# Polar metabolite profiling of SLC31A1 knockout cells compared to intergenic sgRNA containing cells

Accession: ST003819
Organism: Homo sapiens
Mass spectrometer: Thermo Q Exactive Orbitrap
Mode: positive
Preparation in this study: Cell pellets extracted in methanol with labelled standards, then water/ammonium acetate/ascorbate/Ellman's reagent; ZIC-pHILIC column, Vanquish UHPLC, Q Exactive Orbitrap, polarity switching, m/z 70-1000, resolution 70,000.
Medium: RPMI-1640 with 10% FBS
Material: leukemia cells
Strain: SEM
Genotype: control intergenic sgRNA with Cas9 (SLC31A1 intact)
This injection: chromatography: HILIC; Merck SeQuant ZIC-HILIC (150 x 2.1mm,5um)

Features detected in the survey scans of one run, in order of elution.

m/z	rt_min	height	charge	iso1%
173.136	3.72	1.1e5	-	-
165.066	3.72	1.1e5	-	-
150.112	3.74	7.7e5	-	-
154.044	3.74	3.5e5	-	-
491.960	3.74	2.6e5	-	-
186.149	3.74	1.2e5	-	-
548.009	3.76	4.1e5	-	-
122.071	3.76	3.6e5	-	-
214.071	3.76	3.4e5	-	-
131.034	3.76	3.4e5	-	-
125.090	3.76	2.3e5	-	-
235.007	3.76	1.7e5	-	-
905.892	3.78	1.1e6	1	38
85.076	3.78	1.1e6	-	-
182.066	3.78	5.7e5	-	-
453.932	3.78	4.0e5	-	-
442.912	3.78	4.0e5	-	-
164.055	3.78	3.0e5	-	-
469.907	3.78	2.6e5	-	-
420.332	3.78	1.6e5	-	-
111.092	3.78	1.5e5	-	-
208.097	3.78	1.2e5	-	-
251.102	3.78	1.1e5	-	-
314.179	3.78	1.1e5	-	-
599.056	3.80	1.2e6	1	32
174.076	3.80	5.8e5	-	-
97.102	3.80	3.4e5	-	-
238.071	3.80	2.4e5	-	-
429.952	3.80	1.8e5	-	-
97.100	3.80	1.5e5	-	-
229.104	3.80	1.4e5	-	-
150.055	3.82	6.0e5	1	13
385.168	3.82	3.8e5	-	-
385.049	3.82	2.5e5	-	-
226.074	3.82	2.5e5	-	-
241.150	3.82	2.2e5	-	-
354.075	3.82	1.2e5	-	-
523.956	3.83	5.5e5	-	-
216.086	3.83	4.9e5	-	-
534.010	3.83	2.0e5	-	-
189.087	3.83	1.5e5	-	-
218.102	3.83	1.4e5	-	-
516.020	3.83	1.1e5	-	-
474.010	3.85	3.9e5	-	-
132.065	3.85	2.3e5	-	-
180.066	3.85	1.4e5	-	-
549.013	3.85	1.1e5	-	-
231.097	3.87	8.6e5	-	-
331.147	3.87	4.9e5	-	-
459.993	3.87	2.7e5	-	-
212.055	3.87	2.1e5	-	-
525.952	3.87	1.2e5	-	-
568.051	3.87	1.2e5	-	-
150.076	3.89	4.4e5	-	-
422.977	3.89	3.1e5	-	-
545.994	3.89	2.2e5	-	-
524.958	3.89	1.3e5	-	-
213.094	3.89	1.1e5	-	-
111.493	3.91	3.5e5	-	-
229.118	3.91	3.0e5	-	-
212.955	3.91	2.0e5	-	-
369.002	3.91	1.7e5	-	-
209.102	3.91	1.3e5	-	-
212.085	3.91	1.2e5	-	-
140.107	3.93	7.9e5	1	10
846.903	3.93	4.9e5	-	-
118.050	3.93	1.7e5	-	-
229.082	3.93	1.5e5	-	-
445.935	3.95	6.6e5	-	-
234.133	3.95	3.8e5	-	-
245.065	3.95	2.1e5	-	-
181.090	3.95	1.7e5	-	-
202.071	3.95	1.6e5	-	-
290.269	3.95	1.4e5	-	-
156.102	3.95	1.2e5	-	-
217.082	3.97	4.9e5	-	-
215.055	3.97	3.7e5	-	-
228.086	3.97	2.0e5	-	-
446.046	3.97	1.5e5	-	-
218.066	3.97	1.3e5	-	-
446.019	3.99	5.4e5	-	-
446.028	3.99	3.0e5	-	-
175.082	3.99	2.4e5	-	-
191.067	3.99	1.1e5	-	-
428.951	4.01	8.1e5	-	-
153.066	4.01	5.7e5	-	-
445.725	4.01	4.9e5	1	20
446.224	4.01	4.8e5	-	-
847.905	4.01	2.0e5	1	73
228.093	4.01	2.0e5	-	-
502.004	4.01	1.3e5	-	-
124.087	4.03	8.9e5	-	-
447.941	4.03	2.2e5	-	-
447.948	4.03	2.0e5	-	-
289.137	4.03	1.9e5	-	-
446.037	4.03	1.7e5	-	-
197.056	4.03	1.5e5	-	-
180.983	4.03	1.2e5	-	-
213.087	4.05	8.4e5	-	-
195.076	4.05	2.6e5	-	-
197.128	4.05	2.2e5	-	-
124.039	4.05	1.2e5	-	-
152.047	4.06	8.7e5	-	-
215.102	4.06	6.7e5	-	-
336.023	4.06	5.7e5	-	-
215.066	4.06	3.4e5	-	-
143.154	4.06	2.3e5	-	-
74.060	4.06	2.2e5	-	-
214.099	4.06	2.0e5	-	-
459.974	4.06	1.2e5	-	-
176.092	4.08	8.9e5	-	-
110.060	4.08	1.4e5	-	-
842.950	4.12	5.4e5	-	-
230.066	4.12	4.3e5	-	-
158.190	4.12	2.2e5	-	-
112.050	4.12	1.9e5	-	-
445.719	4.14	3.1e5	-	-
335.105	4.14	1.5e5	-	-
844.947	4.14	1.5e5	-	-
219.076	4.16	2.2e5	-	-
218.082	4.16	1.8e5	-	-
258.074	4.16	1.1e5	-	-
446.003	4.18	6.9e5	1	29
469.202	4.18	2.5e5	-	-
203.055	4.18	1.7e5	-	-
259.081	4.20	1.8e5	-	-
127.032	4.20	1.7e5	-	-
167.045	4.20	1.5e5	-	-
113.023	4.20	1.3e5	-	-
140.082	4.22	5.1e5	-	-
217.104	4.22	3.8e5	-	-
155.034	4.22	1.8e5	-	-
237.039	4.22	1.8e5	-	-
272.076	4.22	1.2e5	-	-
125.107	4.22	1.1e5	-	-
173.044	4.24	5.3e5	-	-
161.038	4.24	4.0e5	-	-
200.092	4.24	1.8e5	-	-
143.027	4.26	7.1e5	-	-
85.076	4.26	7.0e5	-	-
481.048	4.26	5.4e5	-	-
114.055	4.26	1.8e5	-	-
90.108	4.26	1.6e5	-	-
162.055	4.26	1.5e5	-	-
843.945	4.29	4.8e5	-	-
221.059	4.29	1.6e5	-	-
413.774	4.29	1.3e5	-	-
445.201	4.29	1.2e5	-	-
144.078	4.31	3.9e5	-	-
810.008	4.31	1.7e5	-	-
319.020	4.33	1.1e6	-	-
168.011	4.33	7.2e5	-	-
127.087	4.33	6.6e5	-	-
232.154	4.33	4.4e5	-	-
208.119	4.33	4.1e5	-	-
126.102	4.33	3.9e5	-	-
139.086	4.33	3.4e5	-	-
143.087	4.33	3.2e5	-	-
205.108	4.33	3.1e5	-	-
127.039	4.33	2.9e5	-	-
123.055	4.33	2.8e5	-	-
134.071	4.33	2.7e5	-	-
398.976	4.33	2.5e5	-	-
161.082	4.33	2.4e5	-	-
196.108	4.33	2.3e5	-	-
195.124	4.33	2.2e5	-	-
151.086	4.33	2.1e5	-	-
154.061	4.33	2.1e5	-	-
129.102	4.33	2.0e5	-	-
247.130	4.33	1.8e5	-	-
133.076	4.33	1.8e5	-	-
120.056	4.33	1.7e5	-	-
216.124	4.33	1.6e5	-	-
165.066	4.33	1.5e5	-	-
450.973	4.33	1.5e5	-	-
136.039	4.33	1.4e5	-	-
168.088	4.33	1.3e5	-	-
102.066	4.35	1.1e6	-	-
136.087	4.35	1.0e6	-	-
151.098	4.35	1.0e6	-	-
154.097	4.35	1.0e6	-	-
113.071	4.35	9.4e5	-	-
110.071	4.35	9.4e5	-	-
126.066	4.35	9.4e5	-	-
155.093	4.35	8.9e5	-	-
156.077	4.35	8.1e5	-	-
169.108	4.35	7.4e5	-	-
179.093	4.35	7.4e5	-	-
170.092	4.35	7.2e5	-	-
167.093	4.35	6.9e5	-	-
152.082	4.35	6.7e5	-	-
163.098	4.35	6.6e5	-	-
138.066	4.35	6.0e5	-	-
123.066	4.35	6.0e5	-	-
166.097	4.35	5.9e5	-	-
194.104	4.35	5.8e5	-	-
138.102	4.35	5.6e5	-	-
165.077	4.35	5.5e5	-	-
309.065	4.35	5.5e5	-	-
131.081	4.35	5.4e5	-	-
193.108	4.35	5.3e5	-	-
139.098	4.35	5.2e5	-	-
181.108	4.35	5.2e5	-	-
168.113	4.35	5.0e5	-	-
130.097	4.35	4.9e5	-	-
141.077	4.35	4.8e5	-	-
117.066	4.35	4.8e5	-	-
175.098	4.35	4.7e5	-	-
99.055	4.35	4.7e5	-	-
206.103	4.35	4.6e5	-	-
142.061	4.35	4.6e5	-	-
116.082	4.35	4.6e5	-	-
197.103	4.35	4.4e5	-	-
141.066	4.35	4.3e5	-	-
149.082	4.35	4.2e5	-	-
195.088	4.35	4.2e5	-	-
207.124	4.35	4.0e5	-	-
128.082	4.35	4.0e5	-	-
85.076	4.35	4.0e5	-	-
145.097	4.35	4.0e5	-	-
182.092	4.35	4.0e5	-	-
115.087	4.35	4.0e5	-	-
153.077	4.35	3.9e5	-	-
165.113	4.35	3.9e5	-	-
122.071	4.35	3.8e5	-	-
184.108	4.35	3.7e5	-	-
75.055	4.35	3.6e5	-	-
148.087	4.35	3.5e5	-	-
164.093	4.35	3.5e5	-	-
142.098	4.35	3.3e5	-	-
178.109	4.35	3.2e5	-	-
191.093	4.35	3.2e5	-	-
89.071	4.35	3.1e5	-	-
202.108	4.35	3.1e5	-	-
124.051	4.35	3.0e5	-	-
111.092	4.35	3.0e5	-	-
232.119	4.35	2.9e5	-	-
168.077	4.35	2.9e5	-	-
183.088	4.35	2.9e5	-	-
185.103	4.35	2.7e5	-	-
158.092	4.35	2.6e5	-	-
218.103	4.35	2.6e5	-	-
181.072	4.35	2.6e5	-	-
192.088	4.35	2.5e5	-	-
137.071	4.35	2.5e5	-	-
171.088	4.35	2.4e5	-	-
180.077	4.35	2.3e5	-	-
194.092	4.35	2.2e5	-	-
135.066	4.35	2.2e5	-	-
169.072	4.35	2.1e5	-	-
99.066	4.35	2.1e5	-	-
221.103	4.35	2.0e5	-	-
210.098	4.35	2.0e5	-	-
224.114	4.35	2.0e5	-	-
203.093	4.35	1.9e5	-	-
153.066	4.35	1.9e5	-	-
234.098	4.35	1.8e5	-	-
87.055	4.35	1.8e5	-	-
223.119	4.35	1.8e5	-	-
130.061	4.35	1.7e5	-	-
157.072	4.35	1.7e5	-	-
107.060	4.35	1.7e5	-	-
198.087	4.35	1.5e5	-	-
200.103	4.35	1.5e5	-	-
166.061	4.35	1.2e5	-	-
186.124	4.35	1.1e5	-	-
230.103	4.35	1.1e5	-	-
136.062	4.37	6.6e5	-	-
255.043	4.37	4.9e5	-	-
144.079	4.37	2.9e5	-	-
181.061	4.37	1.7e5	-	-
124.063	4.37	1.1e5	-	-
187.071	4.43	3.4e5	-	-
210.134	4.43	1.2e5	-	-
157.061	4.45	1.0e6	-	-
89.997	4.45	8.4e5	-	-
89.995	4.45	2.8e5	-	-
155.081	4.47	1.0e6	1	10
197.044	4.47	1.4e5	-	-
102.066	4.49	1.1e6	-	-
154.097	4.49	6.8e5	-	-
110.071	4.49	6.2e5	-	-
155.093	4.49	5.9e5	-	-
179.093	4.49	5.1e5	-	-
163.098	4.49	5.0e5	-	-
85.076	4.49	4.9e5	-	-
130.097	4.49	4.7e5	-	-
139.050	4.49	4.6e5	-	-
116.082	4.49	4.4e5	-	-
170.092	4.49	4.2e5	-	-
115.086	4.49	4.2e5	-	-
128.082	4.49	3.8e5	-	-
152.082	4.49	3.8e5	-	-
117.066	4.49	3.8e5	-	-
131.081	4.49	3.6e5	-	-
127.086	4.49	3.6e5	-	-
139.098	4.49	3.6e5	-	-
169.108	4.49	3.6e5	-	-
193.108	4.49	3.5e5	-	-
166.097	4.49	3.5e5	-	-
141.077	4.49	3.5e5	-	-
181.108	4.49	3.2e5	-	-
165.077	4.49	3.1e5	-	-
168.113	4.49	3.0e5	-	-
168.077	4.49	3.0e5	-	-
144.113	4.49	2.9e5	-	-
195.088	4.49	2.5e5	-	-
183.088	4.49	2.3e5	-	-
75.055	4.49	2.3e5	-	-
103.086	4.49	2.3e5	-	-
208.119	4.49	2.3e5	-	-
182.092	4.49	2.2e5	-	-
158.092	4.49	2.0e5	-	-
89.071	4.49	1.9e5	-	-
100.050	4.49	1.8e5	-	-
183.124	4.49	1.6e5	-	-
177.113	4.49	1.6e5	-	-
236.114	4.49	1.5e5	-	-
210.098	4.49	1.4e5	-	-
152.093	4.49	1.3e5	-	-
182.104	4.49	1.3e5	-	-
186.087	4.49	1.2e5	-	-
172.071	4.49	1.1e5	-	-
414.226	4.51	3.1e5	-	-
137.023	4.51	1.7e5	-	-
413.911	4.51	1.3e5	-	-
144.078	4.51	1.2e5	-	-
225.039	4.52	4.9e5	1	11
200.055	4.52	2.1e5	-	-
260.076	4.52	2.0e5	-	-
247.115	4.52	1.2e5	-	-
173.092	4.54	7.9e5	1	11
457.200	4.54	3.2e5	-	-
209.103	4.54	2.0e5	-	-
124.051	4.54	1.9e5	-	-
205.108	4.54	1.7e5	-	-
154.061	4.54	1.7e5	-	-
185.103	4.54	1.6e5	-	-
232.119	4.54	1.4e5	-	-
224.114	4.54	1.3e5	-	-
211.119	4.54	1.2e5	-	-
192.124	4.54	1.2e5	-	-
445.727	4.54	1.1e5	-	-
221.103	4.54	1.1e5	-	-
413.782	4.56	3.2e5	-	-
89.997	4.58	1.0e6	-	-
89.995	4.58	3.1e5	-	-
178.050	4.58	1.6e5	-	-
140.082	4.60	1.1e6	-	-
137.082	4.60	1.1e6	-	-
136.087	4.60	7.1e5	-	-
110.071	4.60	6.5e5	-	-
156.077	4.60	4.9e5	-	-
167.093	4.60	4.7e5	-	-
218.138	4.60	4.6e5	-	-
138.066	4.60	4.3e5	-	-
164.082	4.60	2.6e5	-	-
184.006	4.60	2.4e5	-	-
422.046	4.60	1.8e5	-	-
178.097	4.60	1.7e5	-	-
267.043	4.60	1.6e5	-	-
367.005	4.60	1.5e5	-	-
120.056	4.60	1.4e5	-	-
109.076	4.60	1.3e5	-	-
205.064	4.64	1.1e5	-	-
491.982	4.66	6.9e5	1	27
128.034	4.66	1.7e5	-	-
129.104	4.68	1.4e5	-	-
140.082	4.70	1.2e6	-	-
136.087	4.70	9.7e5	-	-
309.065	4.70	8.3e5	-	-
151.098	4.70	7.7e5	-	-
294.054	4.70	7.0e5	-	-
126.066	4.70	6.3e5	-	-
154.097	4.70	6.2e5	-	-
125.082	4.70	5.7e5	-	-
122.071	4.70	5.6e5	-	-
110.071	4.70	5.5e5	-	-
149.082	4.70	5.2e5	-	-
168.011	4.70	5.0e5	-	-
138.066	4.70	4.8e5	-	-
138.103	4.70	4.6e5	-	-
152.082	4.70	4.4e5	-	-
123.066	4.70	4.2e5	-	-
166.097	4.70	4.2e5	-	-
175.098	4.70	4.1e5	-	-
241.027	4.70	4.0e5	-	-
156.077	4.70	3.9e5	-	-
167.093	4.70	3.9e5	-	-
150.103	4.70	3.8e5	-	-
170.092	4.70	3.7e5	-	-
319.020	4.70	3.7e5	-	-
148.087	4.70	3.6e5	-	-
134.071	4.70	3.3e5	-	-
206.103	4.70	3.3e5	-	-
123.055	4.70	3.0e5	-	-
113.071	4.70	3.0e5	-	-
191.093	4.70	2.8e5	-	-
165.113	4.70	2.8e5	-	-
207.124	4.70	2.6e5	-	-
